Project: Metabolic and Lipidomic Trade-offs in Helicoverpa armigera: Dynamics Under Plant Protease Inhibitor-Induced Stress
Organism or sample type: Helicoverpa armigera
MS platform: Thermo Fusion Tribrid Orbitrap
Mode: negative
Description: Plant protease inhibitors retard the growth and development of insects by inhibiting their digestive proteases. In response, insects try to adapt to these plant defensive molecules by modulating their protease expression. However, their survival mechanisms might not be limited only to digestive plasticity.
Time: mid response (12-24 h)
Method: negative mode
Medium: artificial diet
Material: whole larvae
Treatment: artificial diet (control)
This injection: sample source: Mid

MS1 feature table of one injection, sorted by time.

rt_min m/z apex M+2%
9.45 549.220 8.6e4 14
9.45 473.364 5.7e4 -
9.45 677.501 5.3e4 -
9.45 705.520 4.9e4 -
9.45 701.500 3.8e4 -
9.45 735.452 2.9e4 -
9.45 571.437 2.8e4 -
9.45 581.479 2.7e4 -
9.45 667.471 2.6e4 -
9.45 693.451 2.4e4 -
9.45 860.529 2.2e4 -
9.45 819.560 2.0e4 -
9.45 445.390 1.7e4 -
9.45 1187.356 1.3e4 -
9.48 611.445 8.9e4 29
9.48 847.419 7.8e4 16
9.48 633.427 4.2e4 31
9.48 915.405 4.1e4 -
9.48 983.393 3.6e4 -
9.48 701.414 3.0e4 35
9.48 769.403 3.0e4 -
9.48 1051.381 2.7e4 -
9.48 638.464 2.0e4 -
9.48 1119.369 1.9e4 -
9.48 905.378 1.9e4 -
9.48 973.365 1.8e4 -
9.48 660.447 1.5e4 -
9.48 696.462 1.4e4 -
9.48 681.423 9.4e3 -
9.51 597.380 7.0e4 -
9.51 785.507 6.4e4 -
9.51 735.530 4.5e4 -
9.51 853.495 4.0e4 -
9.51 796.514 2.3e4 -
9.51 837.390 2.1e4 -
9.51 989.470 2.0e4 -
9.51 752.450 2.0e4 -
9.51 810.530 1.8e4 -
9.51 947.397 1.7e4 -
9.51 623.501 1.3e4 -
9.51 561.416 1.3e4 -
9.51 1057.458 1.2e4 -
9.51 694.494 1.0e4 -
9.54 756.483 2.3e4 -
9.54 806.500 2.3e4 -
9.54 820.437 1.4e4 -
9.57 659.502 8.7e4 -
9.57 811.476 4.4e4 -
9.57 552.463 2.8e4 -
9.57 879.464 2.3e4 -
9.57 840.501 1.9e4 -
9.57 655.423 1.8e4 -
9.57 908.489 1.3e4 -
9.57 727.489 1.2e4 -
9.60 563.375 4.4e4 -
9.60 837.491 3.5e4 -
9.60 617.441 3.1e4 -
9.60 850.486 2.8e4 -
9.60 1135.709 2.6e4 -
9.60 905.479 2.4e4 -
9.60 762.567 2.3e4 -
9.60 947.451 1.8e4 -
9.60 579.440 1.7e4 -
9.60 789.462 1.6e4 -
9.60 299.099 1.5e4 -
9.60 665.455 1.3e4 -
9.60 542.436 1.2e4 -
9.60 692.475 1.2e4 -
9.60 973.466 1.2e4 -
9.60 582.483 1.2e4 -
9.60 1015.438 1.1e4 -
9.60 559.285 1.1e4 -
9.60 388.118 9.9e3 -
9.60 759.539 9.3e3 -
9.63 381.338 3.9e4 -
9.63 1001.454 2.6e4 -
9.63 1133.694 2.0e4 -
9.63 685.429 1.3e4 -
9.63 257.052 1.1e4 -
9.63 753.416 1.0e4 -
9.63 862.583 1.0e4 -
9.63 341.146 9.1e3 -
9.66 797.492 8.9e4 14
9.66 865.479 6.8e4 -
9.66 933.467 4.3e4 -
9.66 423.310 3.3e4 -
9.66 766.503 2.7e4 -
9.66 697.494 2.5e4 -
9.66 649.517 2.2e4 -
9.66 1069.442 2.1e4 -
9.66 787.463 1.5e4 -
9.66 855.451 1.5e4 -
9.66 1137.429 1.2e4 -
9.66 491.297 1.1e4 -
9.69 959.482 6.6e4 14
9.69 537.453 5.7e4 -
9.69 745.493 5.2e4 -
9.69 1027.470 4.6e4 -
9.69 1095.457 3.5e4 -
9.69 813.480 3.3e4 -
9.69 828.481 3.1e4 -
9.69 1163.445 2.5e4 -
9.69 949.454 2.0e4 -
9.69 747.531 2.0e4 -
9.69 1017.441 2.0e4 -
9.69 643.532 2.0e4 -
9.69 719.475 1.7e4 -
9.69 914.440 1.3e4 -
9.69 405.203 1.1e4 -
9.72 589.448 8.9e4 -
9.72 780.519 6.0e4 -
9.72 635.453 4.5e4 -
9.72 723.510 4.2e4 -
9.72 446.377 3.4e4 -
9.72 778.465 2.9e4 -
9.72 651.355 2.6e4 -
9.72 881.468 2.5e4 -
9.72 743.534 2.3e4 -
9.72 846.453 2.3e4 -
9.72 807.504 2.1e4 -
9.72 519.406 2.0e4 -
9.72 896.469 1.9e4 -
9.72 587.433 1.8e4 -
9.72 1002.492 1.7e4 -
9.72 564.464 1.5e4 -
9.72 1052.508 1.4e4 -
9.75 866.517 5.5e4 -
9.75 563.469 4.9e4 -
9.75 845.519 4.1e4 -
9.75 625.425 3.8e4 -
9.75 916.533 3.5e4 -
9.75 934.504 3.4e4 -
9.75 984.520 2.5e4 -
9.75 760.514 1.7e4 -
9.75 702.504 1.0e4 -
9.78 767.458 2.7e4 -
9.78 835.445 1.7e4 -
9.78 567.373 1.7e4 -
9.78 673.527 1.6e4 -
9.81 794.452 9.0e4 31
9.81 862.439 6.6e4 30
9.81 1076.430 6.2e4 -
9.81 699.470 6.0e4 -
9.81 525.453 4.4e4 -
9.81 930.427 3.9e4 -
9.81 526.447 3.6e4 -
9.81 1144.418 3.2e4 -
9.81 998.414 2.5e4 -
9.81 820.455 2.0e4 -
9.81 821.471 1.6e4 -
9.81 934.438 1.6e4 -
9.81 866.451 1.3e4 -
9.84 699.543 4.9e4 -
9.84 736.533 3.6e4 -
9.84 311.296 1.2e4 -
9.84 431.353 1.1e4 -
9.84 799.490 1.0e4 -
9.90 901.507 7.8e4 -
9.90 962.527 5.0e4 -
9.90 883.508 3.0e4 37
9.90 841.535 1.8e4 -
9.90 732.522 1.4e4 -
9.93 824.501 6.3e4 -
9.93 621.475 3.8e4 -
9.93 643.483 3.5e4 -
9.93 716.529 2.8e4 -
9.93 206.136 1.7e4 -
9.93 621.511 1.5e4 -
9.93 564.473 1.4e4 -
9.93 824.487 1.4e4 -
9.93 908.507 1.3e4 -
9.93 705.504 1.2e4 -
9.93 976.494 1.2e4 -
9.93 725.558 1.0e4 -
9.96 568.458 2.5e4 -
9.96 653.501 1.3e4 -
9.99 661.494 1.1e4 -
10.02 855.510 7.1e4 -
10.02 882.504 6.3e4 -
10.02 1018.480 3.0e4 37
10.02 777.470 2.7e4 -
10.02 764.523 1.8e4 -
10.02 660.462 1.7e4 -
10.02 963.529 1.3e4 -
10.02 777.494 1.2e4 -
10.02 1086.467 1.1e4 -
10.02 1105.468 9.2e3 -
10.05 1096.495 7.1e4 18
10.05 950.492 3.9e4 34
10.05 820.573 2.9e4 -
10.05 741.481 1.9e4 -
10.05 766.465 1.7e4 -
10.05 991.485 1.5e4 -
10.05 683.467 1.1e4 -
10.05 809.469 9.9e3 -
10.08 724.493 7.0e4 -
10.08 695.467 6.1e4 13
10.08 1189.757 3.5e4 -
10.08 1164.483 2.9e4 24
10.08 969.494 2.6e4 -
